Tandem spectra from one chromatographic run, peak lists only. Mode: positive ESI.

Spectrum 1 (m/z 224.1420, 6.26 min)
strong (>30%): 93.0692 165.0554
medium (5-30%): 101.9507 121.0654 166.0598
weak (<5%): 58.0653 60.0809 79.0553 91.0542 99.9703 100.1090 119.0523 138.9688 182.9637

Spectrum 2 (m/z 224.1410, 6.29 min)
strong (>30%): 93.0703 165.0557
medium (5-30%): 58.0656 79.0538 100.1122 101.9512 121.0637 166.0600
weak (<5%): 119.0518 182.9628

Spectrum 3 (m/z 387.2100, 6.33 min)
strong (>30%): 105.0707 331.1304
medium (5-30%): 149.0233 175.0164 275.0667 332.1342
weak (<5%): 106.0756 231.0793 333.1339

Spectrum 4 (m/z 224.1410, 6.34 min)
strong (>30%): 93.0707 165.0552
medium (5-30%): 79.0548 100.1120 101.9513 119.0512 121.0656 166.0584
weak (<5%): 58.0654 77.0372 122.0696 144.1263

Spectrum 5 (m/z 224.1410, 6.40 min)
strong (>30%): 93.0708 121.0652 165.0563
medium (5-30%): 58.0648 79.0547 101.9506 102.9263 137.9640 166.0570

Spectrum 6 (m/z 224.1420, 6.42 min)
strong (>30%): 165.0549
medium (5-30%): 79.0536 93.0698 100.1129 101.9507 121.0657 166.0603
weak (<5%): 58.0650 99.9707 102.9274 119.0479

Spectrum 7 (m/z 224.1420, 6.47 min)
strong (>30%): 93.0707 121.0654 165.0549
medium (5-30%): 79.0549 99.9700 101.9504 166.0583
weak (<5%): 60.0801 119.0510 122.0714 142.9823 182.9644

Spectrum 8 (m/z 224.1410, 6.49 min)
strong (>30%): 93.0706 121.0651 165.0551
medium (5-30%): 60.0813 79.0555 91.0535 100.1128 101.9498 119.0506 166.0587
weak (<5%): 122.0686 182.9636

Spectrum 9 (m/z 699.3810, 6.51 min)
strong (>30%): 699.3552
weak (<5%): 699.4369

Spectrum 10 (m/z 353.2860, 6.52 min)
strong (>30%): 261.2217
medium (5-30%): 81.0705 95.0865 109.1021 121.1021 123.1174 135.1180 145.1027 147.1180 149.1335 159.1173 161.1328 163.1492 173.1332 187.1490 243.2115 262.2254 335.2622

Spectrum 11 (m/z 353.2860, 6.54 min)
strong (>30%): 261.2216
medium (5-30%): 81.0715 95.0869 107.0873 109.1024 121.1016 123.1177 133.1012 135.1172 149.1335 159.1182 161.1347 163.1501 173.1347 243.2126 244.2117 262.2253 335.2595

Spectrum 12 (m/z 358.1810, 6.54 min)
strong (>30%): 136.9334 234.9076 236.8557 238.8790 277.1380
medium (5-30%): 88.0215 109.1023 149.0320 151.1141 155.1051 216.8869 231.1463 252.2305 275.0425 275.8900 320.1729 339.2047 343.1812

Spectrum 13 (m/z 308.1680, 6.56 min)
strong (>30%): 70.0403
weak (<5%): 119.0505 139.0404

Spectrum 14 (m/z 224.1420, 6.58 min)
strong (>30%): 165.0551
medium (5-30%): 79.0542 93.0704 101.9509 121.0652 166.0589
weak (<5%): 100.1122 119.0486 182.9643

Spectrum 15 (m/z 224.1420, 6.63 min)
strong (>30%): 93.0709 165.0555
medium (5-30%): 58.0667 79.0545 100.1124 101.9523 121.0655 166.0594
weak (<5%): 94.0746 102.9279 119.0505 122.0681 138.9692

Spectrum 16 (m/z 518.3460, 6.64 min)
strong (>30%): 104.1073 184.0741
medium (5-30%): 185.0766 500.3138 501.3177
weak (<5%): 86.0970 105.1096 335.2556 502.3284

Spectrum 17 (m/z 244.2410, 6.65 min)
strong (>30%): 62.0611 226.2154 227.2013
medium (5-30%): 71.0856 81.0713 85.1019 95.0878 109.1006 124.0883 161.9788 183.1764 184.1761 228.2023
weak (<5%): 83.0863 165.0669 165.9114 184.1870 229.2057

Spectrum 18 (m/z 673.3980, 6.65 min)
strong (>30%): 207.0999 283.1530 359.2040
medium (5-30%): 284.1529 329.1920
weak (<5%): 360.2159

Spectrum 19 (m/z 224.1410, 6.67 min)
strong (>30%): 165.0555
medium (5-30%): 58.0651 79.0539 93.0712 101.9512 121.0659 166.0604
weak (<5%): 60.0794 91.0546 94.0739 100.1138 137.9656 141.9333 182.9641

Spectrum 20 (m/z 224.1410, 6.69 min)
strong (>30%): 93.0712 121.0654 165.0550
medium (5-30%): 100.1138 101.9523 119.0502 166.0587 182.9628
weak (<5%): 58.0645 60.0807 79.0530 94.0736 138.9730

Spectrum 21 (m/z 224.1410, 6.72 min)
strong (>30%): 165.0559
medium (5-30%): 79.0553 93.0700 101.9501 119.0458 121.0659 166.0593
weak (<5%): 91.0571 100.1124 141.9355

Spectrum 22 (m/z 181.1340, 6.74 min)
strong (>30%): 98.9630 98.9841 100.9567 111.0448 125.0602 163.1125
medium (5-30%): 83.0476 93.0718 95.0875 107.0876 111.0826 121.0651 135.0807 135.1106 135.1208 141.9809 145.1024 153.1292

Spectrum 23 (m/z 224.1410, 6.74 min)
strong (>30%): 121.0656 165.0552
medium (5-30%): 79.0538 93.0699 100.1119 101.9515 166.0602
weak (<5%): 91.0535 99.9699 119.0510 137.9687

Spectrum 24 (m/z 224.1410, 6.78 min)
strong (>30%): 93.0706 165.0557
medium (5-30%): 79.0541 100.1132 101.9523 121.0658 166.0586
weak (<5%): 119.0510 147.0461

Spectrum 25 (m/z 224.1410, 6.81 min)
strong (>30%): 93.0704 121.0660 165.0553
medium (5-30%): 79.0555 101.9494 166.0579 182.9618
weak (<5%): 58.0657 95.0850 100.1108 102.9268 138.9724

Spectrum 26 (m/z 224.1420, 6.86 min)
strong (>30%): 121.0656 165.0554
medium (5-30%): 79.0550 93.0703 100.1115 101.9495 119.0506 141.9365 166.0586
weak (<5%): 58.0652 60.0784 137.9654

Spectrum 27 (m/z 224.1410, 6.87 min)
strong (>30%): 93.0700 121.0658 165.0552
medium (5-30%): 79.0556 100.1119 101.9517 137.9650 166.0602
weak (<5%): 58.0651 60.0781 99.9707 119.0503 182.9646

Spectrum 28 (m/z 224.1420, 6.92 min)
strong (>30%): 121.0656 165.0549
medium (5-30%): 79.0569 93.0712 101.9503 166.0582
weak (<5%): 58.0638 100.1120 143.1170 182.9637

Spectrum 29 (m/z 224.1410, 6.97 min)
strong (>30%): 165.0548
medium (5-30%): 58.0655 93.0709 100.1136 101.9512 121.0654 207.0321 208.0334
weak (<5%): 60.0808 79.0553 102.9268 138.9746 141.9378 166.0600 182.9633

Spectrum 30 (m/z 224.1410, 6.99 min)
strong (>30%): 165.0549
medium (5-30%): 79.0558 93.0706 100.1125 101.9505 121.0644 166.0611
weak (<5%): 91.0536 119.0520 141.9382

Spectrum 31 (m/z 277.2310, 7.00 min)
strong (>30%): 93.0711 107.0860 121.1020 135.1176 149.1332 195.9316
medium (5-30%): 79.0552 81.0701 95.0865 119.0881 133.1010 136.1223 147.1169 154.9035 163.1493 177.9187 197.9253 201.0456

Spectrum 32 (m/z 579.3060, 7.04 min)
strong (>30%): 261.2215 353.2691
medium (5-30%): 243.2113 262.2261 335.2598 354.2713 561.2772
weak (<5%): 109.1022 123.1187 149.1341 159.1163 163.1492 244.2145 263.2310 279.2327

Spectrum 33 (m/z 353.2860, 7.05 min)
strong (>30%): 261.2215
medium (5-30%): 81.0701 95.0863 107.0867 109.1023 121.1014 123.1177 135.1189 149.1331 159.1177 161.1331 163.1493 173.1335 187.1489 243.2099 262.2253 279.2324 335.2593

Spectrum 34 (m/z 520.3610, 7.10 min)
strong (>30%): 104.1075 184.0739
medium (5-30%): 185.0763 502.3278 503.3310
weak (<5%): 258.1096

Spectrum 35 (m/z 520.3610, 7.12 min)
strong (>30%): 104.1080 184.0738
medium (5-30%): 185.0753 502.3301 503.3315
weak (<5%): 105.1095 504.3398

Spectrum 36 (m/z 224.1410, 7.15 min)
strong (>30%): 93.0708 165.0550
medium (5-30%): 79.0545 101.9507 121.0649 166.0597
weak (<5%): 60.0815 83.0866 100.1132 101.9656 102.9259 119.0510 137.9656 138.9733 182.9637

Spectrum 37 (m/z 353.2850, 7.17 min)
strong (>30%): 261.2214
medium (5-30%): 81.0706 95.0863 109.1014 121.1019 123.1177 135.1171 147.1181 149.1330 159.1193 163.1487 173.1329 187.1487 243.2117 262.2241 335.2594
weak (<5%): 107.0850 145.1023

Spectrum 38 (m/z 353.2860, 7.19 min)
strong (>30%): 261.2212
medium (5-30%): 81.0702 95.0863 107.0857 109.1019 121.1019 123.1180 135.1178 147.1181 149.1330 159.1173 161.1330 163.1477 173.1330 187.1482 243.2110 262.2250 335.2591

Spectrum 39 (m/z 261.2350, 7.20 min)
strong (>30%): 81.0706 93.0706 95.0869 107.0860 121.1016 135.1168 149.1333 161.1331 163.1488 243.2103
medium (5-30%): 109.1019 133.1015 136.9328 145.1018 147.1164 173.1348 187.1499 244.2171

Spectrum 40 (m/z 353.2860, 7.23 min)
strong (>30%): 261.2217
medium (5-30%): 81.0697 95.0868 107.0866 109.1020 121.1021 123.1177 135.1168 149.1333 159.1171 161.1364 163.1498 173.1322 187.1484 243.2127 262.2247 315.1927 335.2615

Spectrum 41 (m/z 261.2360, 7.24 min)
strong (>30%): 136.9326
medium (5-30%): 81.0714 107.0872 118.9200 121.1047 133.1054 135.1194 140.9259 149.1328 150.1369 161.1331 163.1535 177.9610 187.1467 220.1743 223.8676 243.2139 244.2092

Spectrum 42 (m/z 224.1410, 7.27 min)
strong (>30%): 121.0657 165.0557
medium (5-30%): 79.0537 93.0702 94.0762 100.1112 101.9469 137.9658 140.9294 143.9454 166.0597
weak (<5%): 58.0647 60.0835 91.0540 122.0687 138.9763 141.9391 189.0323

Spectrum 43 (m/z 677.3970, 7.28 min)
strong (>30%): 677.3705
weak (<5%): 677.2847 677.4763

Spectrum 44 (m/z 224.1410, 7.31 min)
strong (>30%): 93.0696 121.0650 165.0560
medium (5-30%): 79.0538 100.1133 101.9527 137.9659 166.0575
weak (<5%): 60.0818 77.0391 91.0537 94.0728 102.9273 119.0518 122.0690 138.9683 143.1201 182.9615

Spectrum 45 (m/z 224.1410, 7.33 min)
strong (>30%): 93.0701 121.0647 165.0546
medium (5-30%): 79.0543 101.9503 137.9669 166.0591
weak (<5%): 83.0881 95.0850 99.9703 100.1134 119.0477 122.0676 179.1229

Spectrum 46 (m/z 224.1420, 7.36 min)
strong (>30%): 93.0711 121.0649 165.0551
medium (5-30%): 79.0549 100.1110 101.9513 166.0577
weak (<5%): 60.0822 91.0536 100.1207 101.9679 122.0668 138.9728

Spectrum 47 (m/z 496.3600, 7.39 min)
strong (>30%): 104.1077 184.0739
medium (5-30%): 185.0770 478.3298 479.3311
weak (<5%): 105.1112 233.1537

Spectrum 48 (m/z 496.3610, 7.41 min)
strong (>30%): 104.1077 184.0743
medium (5-30%): 478.3309 479.3326
weak (<5%): 105.1114 185.0775 313.2737

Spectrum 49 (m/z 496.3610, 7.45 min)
strong (>30%): 104.1087 184.0732 478.3238
medium (5-30%): 86.0948 415.1211 457.0620 479.3378
weak (<5%): 105.1053 105.1140 161.0668 255.1351 267.1595 282.0303 357.1424 420.2583 454.1853 459.1596 479.3566

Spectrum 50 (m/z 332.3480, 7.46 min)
strong (>30%): 91.0555 240.2702 252.8812
medium (5-30%): 119.0899 234.8685 241.2731
weak (<5%): 250.8881

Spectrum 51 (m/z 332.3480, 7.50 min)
strong (>30%): 91.0544 240.2694 252.8820
medium (5-30%): 234.8728 241.2688

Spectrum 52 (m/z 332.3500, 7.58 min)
strong (>30%): 91.0546 240.2683 252.8810
medium (5-30%): 92.0549 234.8703 241.2785

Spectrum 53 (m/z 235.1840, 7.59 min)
strong (>30%): 179.1075 195.9308
medium (5-30%): 124.0383 154.9034 156.8982 177.9196 180.1115 195.0906 197.9245
weak (<5%): 57.0702 219.1447

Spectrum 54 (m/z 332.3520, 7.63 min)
strong (>30%): 91.0555 240.2680 252.8809
medium (5-30%): 81.0651 85.1037 89.0598 133.0876 177.1061 231.8690 234.8691 241.2720 291.1962
weak (<5%): 97.0994 105.0740 119.0859 254.1154

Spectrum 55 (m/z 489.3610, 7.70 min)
strong (>30%): 410.1302
medium (5-30%): 247.1004 280.1774 330.1777 369.1021 411.1323 428.1383
weak (<5%): 155.1076 252.8823 260.1086 407.1125 408.1296 449.1299

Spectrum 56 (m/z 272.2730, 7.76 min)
strong (>30%): 62.0597 255.2312
medium (5-30%): 55.0746 57.0693 69.0695 85.1005 95.0840 97.1013 109.1031 118.9897 149.9199 192.9351 193.9112 193.9292 202.9387 211.2043 254.2493 256.2373

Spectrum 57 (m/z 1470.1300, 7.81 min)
strong (>30%): 280.1247 281.1304 573.2485 938.4097 1244.5731 1301.6476 1358.1605 1414.2318 1414.7118 1415.2289
medium (5-30%): 427.2004 1052.4960 1159.0308 1300.6351 1301.1552 1357.6628 1358.6876 1377.3979

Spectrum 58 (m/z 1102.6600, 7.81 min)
strong (>30%): 120.0814 133.0647 254.1152 280.1296 455.1859
medium (5-30%): 263.1048 312.1348 359.1590 427.1938 590.2623 791.4990 914.1550 951.5493 1019.5248 1051.4814 1057.5382 1065.0447 1065.9961

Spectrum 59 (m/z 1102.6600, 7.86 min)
strong (>30%): 184.0761 280.1297 357.2021 455.1911 513.2192 545.3821 605.2098 667.6470 704.2957 726.2532 730.4710 792.4791 863.7541 935.7156 961.8663 977.5059 1051.1859 1086.2050

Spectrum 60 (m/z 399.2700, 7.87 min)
strong (>30%): 199.0736 299.1616
medium (5-30%): 83.0862 101.0968 143.0112 200.0778 243.0986 300.1647 357.1512
weak (<5%): 57.0703 98.9840

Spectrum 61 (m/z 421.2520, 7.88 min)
strong (>30%): 321.1447
medium (5-30%): 146.9824 203.0400 221.0551 322.1419
weak (<5%): 322.1559

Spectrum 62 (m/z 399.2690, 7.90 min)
strong (>30%): 199.0733 299.1626
medium (5-30%): 57.0699 83.0876 101.0965 143.0096 200.0769 283.2595 300.1671 357.1470 358.1482 359.1492
weak (<5%): 55.0516 111.0465 129.0531 243.0999 358.1662

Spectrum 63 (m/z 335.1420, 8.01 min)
strong (>30%): 252.8815 254.8750
medium (5-30%): 81.0710 90.0021 91.0537 95.0861 109.0998 121.1027 125.0291 135.1194 159.1159 234.8695 236.8613 249.1857 253.8806
weak (<5%): 93.0724 93.0804 317.2375

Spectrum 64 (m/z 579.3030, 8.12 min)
strong (>30%): 353.2665
medium (5-30%): 354.2710
weak (<5%): 301.1413 341.0509 355.2742

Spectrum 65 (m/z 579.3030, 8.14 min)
strong (>30%): 353.2671
medium (5-30%): 354.2708
weak (<5%): 230.9930 249.0041 355.2719

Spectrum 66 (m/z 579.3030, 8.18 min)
strong (>30%): 353.2661
medium (5-30%): 354.2696
weak (<5%): 230.9949 249.0057 341.0503 355.2693

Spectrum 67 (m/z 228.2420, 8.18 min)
strong (>30%): 88.0773 101.9651 126.9815 145.8914 147.1013 148.9046 171.1037 173.1300 174.1261 182.1549 212.2351
medium (5-30%): 73.0315 117.1128 139.0387 190.9354 202.0364 212.9774 213.0592

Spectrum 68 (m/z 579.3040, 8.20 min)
strong (>30%): 353.2662
medium (5-30%): 354.2702
weak (<5%): 230.9938 249.0041 341.0495 561.2694

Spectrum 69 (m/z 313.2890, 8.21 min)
strong (>30%): 71.0846 85.1006 95.0867 109.1012 136.9294 149.0263 234.9087 257.2477
medium (5-30%): 69.0681 81.0694 83.0837 91.0541 123.1158 151.1510 216.8935 239.2386 258.2481 268.2654

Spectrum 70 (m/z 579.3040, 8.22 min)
strong (>30%): 353.2665
medium (5-30%): 354.2694
weak (<5%): 230.9943 249.0047 341.0518

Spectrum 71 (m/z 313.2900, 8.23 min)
strong (>30%): 95.0857 136.9309 234.9065
medium (5-30%): 57.0688 71.0900 81.0693 83.0854 85.1003 89.0610 91.0588 97.1012 123.1168 137.1364 149.0155 149.0278 216.8957 257.2464 275.8949

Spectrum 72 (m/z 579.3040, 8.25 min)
strong (>30%): 353.2665
medium (5-30%): 249.0042 354.2701
weak (<5%): 230.9952 341.0493 355.2744

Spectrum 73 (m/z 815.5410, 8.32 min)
strong (>30%): 184.0735 549.4871 778.5212
medium (5-30%): 335.2515 579.0644 778.4829

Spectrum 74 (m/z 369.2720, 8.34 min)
strong (>30%): 229.0972 271.1443 313.1917 327.2062
medium (5-30%): 272.1482 314.1945 328.2094
weak (<5%): 228.1378 230.1004 268.2635 315.1989 324.3277

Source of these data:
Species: Camellia sinensis
Material: green tea
Dataset: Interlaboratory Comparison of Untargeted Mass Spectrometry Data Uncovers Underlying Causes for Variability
